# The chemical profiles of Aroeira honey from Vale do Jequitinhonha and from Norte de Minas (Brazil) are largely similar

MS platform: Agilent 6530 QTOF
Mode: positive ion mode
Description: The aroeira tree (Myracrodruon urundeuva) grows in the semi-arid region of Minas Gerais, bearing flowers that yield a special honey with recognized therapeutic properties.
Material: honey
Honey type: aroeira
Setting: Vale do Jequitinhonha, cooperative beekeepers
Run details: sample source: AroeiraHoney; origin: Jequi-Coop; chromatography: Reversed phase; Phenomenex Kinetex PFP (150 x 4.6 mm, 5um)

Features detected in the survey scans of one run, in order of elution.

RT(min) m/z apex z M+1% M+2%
2.25 336.843 3.1e3 - - -
2.25 124.923 2.9e3 - - -
2.25 292.846 2.8e3 - - -
2.25 276.872 1.8e3 - - -
2.25 432.768 1.6e3 - - -
2.25 526.758 1.3e3 - - -
2.25 338.842 1.1e3 - - -
2.26 116.891 1.3e3 - - -
2.26 214.851 1.2e3 - - -
2.26 409.272 4.2e3 - - -
2.26 457.272 2.4e3 - - -
2.27 202.071 2.4e3 - - -
2.27 369.279 1.3e3 - - -
2.28 383.093 1.3e3 - - -
2.28 126.055 1.1e3 - - -
2.28 378.068 1.0e3 - - -
2.28 180.087 9.7e2 - - -
2.29 413.267 4.2e3 - - -
2.29 356.085 3.1e3 - - -
2.29 246.097 2.7e3 - - -
2.29 152.980 1.1e3 - - -
2.29 542.149 1.1e3 - - -
2.30 111.073 1.6e3 - - -
2.30 175.118 1.3e3 - - -
2.31 176.092 3.9e3 - - -
2.31 340.113 2.8e3 - - -
2.31 120.954 2.0e3 - - -
2.31 254.116 1.9e3 - - -
2.31 168.076 1.7e3 - - -
2.31 248.114 1.3e3 - - -
2.31 128.951 2.2e3 - - -
2.31 266.123 2.0e3 - - -
2.31 386.165 2.0e3 - - -
2.31 277.104 1.6e3 - - -
2.31 100.958 1.4e3 - - -
2.31 170.082 1.3e3 - - -
2.31 414.269 1.3e3 - - -
2.31 121.027 1.1e3 - - -
2.32 138.964 2.5e3 - - -
2.32 131.930 2.2e3 - - -
2.32 236.113 1.9e3 - - -
2.32 218.102 1.8e3 - - -
2.32 137.965 1.3e3 - - -
2.32 276.108 1.2e3 - - -
2.32 356.156 1.1e3 - - -
2.32 260.110 1.1e3 - - -
2.32 102.944 1.0e3 - - -
2.33 391.284 1.7e3 1 30 -
2.33 166.958 1.6e3 - - -
2.33 272.122 1.5e3 - - -
2.33 133.928 1.4e3 - - -
2.33 100.933 1.4e3 - - -
2.33 441.800 1.2e3 - - -
2.33 175.920 1.2e3 - - -
2.33 140.956 1.2e3 - - -
2.33 148.097 1.2e3 - - -
2.33 329.170 1.2e3 - - -
2.34 125.034 2.2e3 - - -
2.34 152.903 1.4e3 - - -
2.34 110.973 1.0e3 - - -
2.34 116.933 9.7e2 - - -
2.35 146.081 2.2e3 - - -
2.35 152.071 1.4e3 - - -
2.36 229.120 2.8e3 - - -
2.36 134.893 1.2e3 - - -
2.36 230.103 9.6e2 - - -
2.37 404.096 1.7e3 - - -
2.37 113.964 1.5e3 - - -
2.37 207.032 1.2e3 - - -
2.37 247.129 4.0e3 - - -
2.37 122.097 2.8e3 - - -
2.37 118.087 2.2e3 - - -
2.37 301.017 1.7e3 - - -
2.37 144.982 1.4e3 - - -
2.37 122.058 1.1e3 - - -
2.37 109.944 1.0e3 - - -
2.38 111.055 3.4e3 - - -
2.38 316.994 3.2e3 - - -
2.38 348.128 2.7e3 - - -
2.38 337.172 2.4e3 - - -
2.38 189.015 1.9e3 - - -
2.38 332.968 1.9e3 - - -
2.38 130.993 1.8e3 - - -
2.38 338.145 1.8e3 - - -
2.38 124.086 1.6e3 - - -
2.38 116.071 1.5e3 - - -
2.38 368.155 1.5e3 - - -
2.38 388.121 1.5e3 - - -
2.38 212.925 1.4e3 - - -
2.38 398.162 1.4e3 - - -
2.39 295.011 4.4e3 - - -
2.39 187.018 4.2e3 - - -
2.39 307.061 4.1e3 1 15 -
2.39 451.031 4.0e3 - - -
2.39 265.050 4.0e3 - - -
2.39 260.111 3.6e3 - - -
2.39 250.128 3.6e3 - - -
2.39 272.963 3.5e3 - - -
2.39 497.056 3.5e3 - - -
2.39 290.124 3.0e3 - - -
2.39 229.029 3.0e3 - - -
2.39 428.175 2.9e3 - - -
2.39 174.076 2.6e3 - - -
2.39 458.187 2.5e3 - - -
2.39 169.007 2.4e3 - - -
2.39 114.056 2.3e3 - - -
2.39 121.029 2.0e3 - - -
2.39 202.072 2.0e3 - - -
2.39 488.196 1.8e3 - - -
2.39 440.176 1.7e3 - - -
2.39 363.176 1.7e3 - - -
2.39 314.135 1.7e3 - - -
2.39 156.960 1.7e3 - - -
2.39 140.986 1.6e3 - - -
2.39 255.099 1.6e3 - - -
2.39 453.029 1.5e3 - - -
2.39 126.970 1.3e3 - - -
2.39 277.050 1.2e3 - - -
2.39 279.158 1.2e3 - - -
2.39 114.997 1.1e3 - - -
2.39 139.048 1.1e3 - - -
2.39 244.944 1.1e3 - - -
2.39 426.158 9.9e2 - - -
2.39 399.086 9.6e2 - - -
2.40 234.990 4.2e3 - - -
2.40 216.980 3.9e3 - - -
2.40 220.082 3.7e3 - - -
2.40 405.052 3.0e3 - - -
2.40 144.021 3.0e3 - - -
2.40 176.969 2.8e3 - - -
2.40 259.040 2.7e3 - - -
2.40 381.144 2.6e3 - - -
2.40 126.948 2.6e3 - - -
2.40 170.996 2.4e3 - - -
2.40 205.029 2.4e3 - - -
2.40 202.106 2.3e3 - - -
2.40 414.162 2.2e3 - - -
2.40 131.016 2.1e3 - - -
2.40 198.969 1.9e3 - - -
2.40 153.038 1.8e3 - - -
2.40 252.140 1.8e3 - - -
2.40 316.104 1.4e3 - - -
2.40 344.147 1.4e3 - - -
2.40 410.165 1.1e3 - - -
2.40 112.040 1.1e3 - - -
2.40 470.188 9.6e2 - - -
2.41 219.047 3.7e3 - - -
2.41 495.019 2.2e3 - - -
2.41 265.086 2.0e3 - - -
2.41 201.044 2.0e3 - - -
2.41 268.103 1.9e3 - - -
2.41 462.171 1.7e3 - - -
2.41 433.018 1.7e3 - - -
2.41 349.070 1.5e3 - - -
2.41 126.022 1.5e3 - - -
2.41 821.153 1.4e3 - - -
2.41 308.170 1.4e3 - - -
2.41 273.582 1.2e3 - - -
2.41 222.095 1.2e3 - - -
2.41 174.043 1.1e3 - - -
2.41 118.051 1.1e3 - - -
2.42 261.029 4.2e3 - - -
2.42 542.155 3.7e3 - - -
2.42 729.157 3.3e3 - - -
2.42 739.158 3.3e3 - - -
2.42 622.169 3.2e3 2 40 -
2.42 290.078 3.0e3 - - -
2.42 525.665 2.9e3 2 85 -
2.42 451.614 2.5e3 - - -
2.42 775.134 2.4e3 - - -
2.42 449.000 2.4e3 - - -
2.42 361.084 2.2e3 - - -
2.42 245.051 2.1e3 - - -
2.42 183.049 2.0e3 - - -
2.42 435.636 2.0e3 - - -
2.42 606.188 1.9e3 - - -
2.42 567.105 1.4e3 - - -
2.42 172.061 1.4e3 - - -
2.42 396.153 1.4e3 - - -
2.42 611.052 1.2e3 - - -
2.42 272.122 1.1e3 - - -
2.42 105.036 9.6e2 - - -
2.42 695.207 4.0e3 2 53 -
2.42 370.587 3.0e3 - - -
2.42 132.064 2.7e3 - - -
2.42 294.119 2.2e3 - - -
2.42 110.013 1.8e3 - - -
2.42 535.153 1.1e3 - - -
2.43 161.028 4.1e3 - - -
2.43 270.064 2.6e3 - - -
2.43 295.115 2.3e3 - - -
2.43 857.760 1.8e3 2 71 -
2.43 140.022 1.7e3 - - -
2.43 865.245 1.2e3 - - -
2.44 216.088 4.0e3 - - -
2.44 124.991 2.8e3 - - -
2.44 152.023 2.6e3 - - -
2.44 221.035 2.3e3 - - -
2.44 264.077 2.1e3 - - -
2.44 131.019 1.5e3 - - -
2.45 487.172 2.3e3 - - -
2.45 849.255 1.6e3 - - -
2.45 198.097 9.9e2 - - -
2.46 266.123 4.1e3 - - -
2.46 130.085 3.6e3 - - -
2.46 129.056 2.7e3 - - -
2.46 173.028 2.6e3 - - -
2.46 673.208 2.5e3 - - -
2.46 167.028 2.0e3 - - -
2.46 112.076 1.8e3 - - -
2.46 152.986 1.7e3 - - -
2.47 155.027 4.5e3 - - -
2.47 364.082 4.0e3 - - -
2.47 180.087 3.9e3 - - -
2.47 489.102 3.4e3 - - -
2.47 363.604 3.3e3 - - -
2.47 102.091 2.7e3 - - -
2.47 113.070 2.4e3 - - -
2.47 605.677 2.2e3 - - -
2.47 101.007 2.1e3 - - -
2.47 238.073 2.1e3 - - -
2.47 434.618 1.9e3 - - -
2.47 525.660 1.4e3 - - -
2.47 259.084 4.1e3 - - -
2.47 311.074 4.0e3 - - -
2.47 263.061 3.9e3 - - -
2.47 515.144 3.7e3 - - -
2.47 137.022 3.2e3 - - -
2.47 307.011 3.1e3 - - -
2.47 119.050 3.1e3 - - -
2.47 182.996 2.8e3 - - -
2.47 345.102 2.4e3 - - -
2.47 365.058 2.3e3 - - -
2.47 113.023 2.2e3 - - -
2.47 208.063 2.2e3 - - -
2.47 577.107 1.9e3 - - -
2.47 133.062 1.8e3 - - -
2.47 811.272 1.7e3 - - -
2.47 245.113 1.6e3 - - -
2.47 344.087 1.5e3 - - -
2.47 143.032 1.5e3 - - -
2.47 284.117 1.5e3 - - -
2.47 167.071 1.4e3 - - -
2.47 157.012 1.3e3 - - -
2.47 158.084 1.3e3 - - -
2.47 920.281 1.3e3 - - -
2.47 686.706 1.3e3 - - -
2.47 105.071 1.2e3 - - -
2.47 677.197 1.1e3 - - -
2.47 142.051 1.1e3 - - -
2.47 453.098 1.0e3 - - -
2.48 180.086 3.9e3 - - -
2.48 256.082 3.7e3 - - -
2.48 179.070 3.1e3 - - -
2.48 101.024 3.1e3 - - -
2.48 146.023 2.9e3 - - -
2.48 183.061 2.7e3 - - -
2.48 117.055 2.7e3 - - -
2.48 243.085 2.6e3 - - -
2.48 175.038 2.0e3 - - -
2.48 405.137 1.9e3 - - -
2.48 455.118 1.9e3 - - -
2.48 103.039 1.9e3 - - -
2.48 630.224 1.6e3 - - -
2.48 125.060 1.6e3 - - -
2.48 333.091 1.6e3 - - -
2.48 379.031 1.5e3 - - -
2.48 261.097 1.4e3 - - -
2.48 775.245 1.0e3 - - -
2.49 125.024 4.2e3 - - -
2.49 757.240 4.1e3 1 46 27
2.49 282.115 3.9e3 - - -
2.49 107.050 3.8e3 - - -
2.49 541.150 3.6e3 - - -
2.49 729.245 3.4e3 - - -
2.49 255.095 2.9e3 - - -
2.49 613.196 2.9e3 - - -
2.49 183.064 2.8e3 - - -
2.49 649.219 2.7e3 - - -
2.49 369.116 2.6e3 - - -
2.49 351.106 2.2e3 - - -
2.49 133.065 1.8e3 - - -
2.49 469.167 1.6e3 - - -
2.49 1063.333 1.4e3 1 59 -
2.49 523.134 1.3e3 - - -
2.49 151.074 1.3e3 - - -
2.49 351.062 1.2e3 - - -
2.49 157.050 1.2e3 - - -
2.49 197.044 1.2e3 - - -
2.49 973.324 1.1e3 - - -
2.49 159.045 9.9e2 - - -
2.49 201.076 9.5e2 - - -
2.50 137.060 4.1e3 - - -
2.50 559.166 3.6e3 - - -
2.50 121.064 2.7e3 - - -
2.50 565.175 2.3e3 - - -
2.50 173.043 2.1e3 - - -
2.50 141.055 2.0e3 - - -
2.50 151.076 1.7e3 - - -
2.50 919.294 1.6e3 - - -
2.50 891.295 1.4e3 - - -
2.51 195.065 3.4e3 - - -
2.51 901.282 3.1e3 1 41 -
2.51 161.061 3.0e3 - - -
2.51 186.077 2.3e3 - - -
2.51 126.056 1.8e3 - - -
2.51 685.193 1.4e3 - - -
2.51 159.077 1.2e3 - - -
2.51 194.054 1.2e3 - - -
2.51 168.067 1.2e3 - - -
2.51 132.103 1.1e3 - - -
2.52 421.136 2.0e3 - - -
2.52 721.221 1.6e3 - - -
2.52 797.232 1.5e3 - - -
2.52 344.146 1.2e3 - - -
2.53 276.108 3.5e3 - - -
2.53 121.029 2.6e3 - - -
2.53 653.191 2.4e3 - - -
2.53 453.170 1.5e3 - - -
2.53 828.297 1.2e3 - - -
2.53 1481.466 1.2e3 - - -
2.53 374.167 4.4e3 - - -
2.53 666.245 4.1e3 1 27 -
2.53 687.177 3.7e3 - - -
2.53 1157.359 3.4e3 1 51 40
2.53 1319.413 2.2e3 1 53 52
2.53 100.076 2.0e3 - - -
2.53 1253.383 1.2e3 - - -
2.53 158.118 1.1e3 - - -
2.54 296.133 2.2e3 - - -
2.54 370.587 1.8e3 - - -
2.54 143.035 1.6e3 - - -
2.54 369.108 1.6e3 - - -
2.54 228.089 1.2e3 - - -
2.54 384.083 1.2e3 - - -
2.54 250.127 1.1e3 - - -
2.55 361.080 1.7e3 - - -
2.55 767.727 1.3e3 - - -
2.55 1001.800 1.2e3 - - -
2.56 522.205 3.4e3 - - -
2.56 849.260 2.5e3 - - -
2.56 274.112 2.4e3 - - -
2.56 1091.325 1.7e3 2 72 -
2.56 143.019 1.5e3 - - -
2.56 1343.416 1.4e3 - - -
2.56 280.140 1.2e3 - - -
2.56 1177.357 9.5e2 - - -
2.57 274.077 3.0e3 - - -
2.57 605.676 2.7e3 - - -
2.57 853.254 2.7e3 - - -
2.57 622.171 2.7e3 2 61 -
2.57 739.159 2.6e3 - - -
2.57 436.135 2.1e3 - - -
2.57 929.278 1.9e3 2 79 -
2.57 289.054 1.7e3 - - -
2.57 191.540 1.4e3 - - -
2.57 286.091 1.4e3 - - -
2.57 526.137 1.4e3 - - -
2.57 145.011 1.3e3 - - -
2.57 606.691 1.3e3 - - -
2.57 1015.311 1.3e3 - - -
2.57 442.101 1.3e3 - - -
2.57 1172.355 1.3e3 2 71 -
2.57 133.051 1.2e3 - - -
2.57 558.090 1.2e3 - - -
2.57 302.133 1.2e3 - - -
2.57 426.160 1.1e3 - - -
2.57 330.111 1.1e3 - - -
2.57 1176.371 1.1e3 - - -
2.58 852.268 4.0e3 - - -
2.58 144.066 3.6e3 - - -
2.58 1019.312 3.1e3 2 93 -
2.58 264.077 2.7e3 - - -
2.58 385.091 2.5e3 - - -
2.58 158.997 2.4e3 - - -
2.58 210.076 2.4e3 - - -
2.58 337.110 2.4e3 - - -
2.58 338.155 2.2e3 - - -
2.58 848.256 2.1e3 2 68 -
2.58 302.136 2.0e3 - - -
2.58 301.139 2.0e3 - - -
2.58 166.054 1.9e3 - - -
2.58 1027.299 1.8e3 2 85 -
2.58 369.032 1.7e3 - - -
2.58 775.214 1.5e3 - - -
2.58 1091.336 1.5e3 2 82 -
2.58 256.128 1.4e3 - - -
2.58 1262.389 1.4e3 2 82 -
2.58 856.243 1.3e3 - - -
2.58 444.174 1.3e3 - - -
2.58 110.044 1.2e3 - - -
2.58 1018.296 1.2e3 - - -
2.58 1173.362 1.2e3 - - -
2.58 1033.306 1.2e3 - - -
2.58 1108.331 1.2e3 - - -
2.58 937.268 1.1e3 - - -
2.58 947.782 1.1e3 - - -
2.58 150.027 1.1e3 - - -
2.58 1343.920 1.1e3 - - -
2.58 138.058 1.0e3 - - -
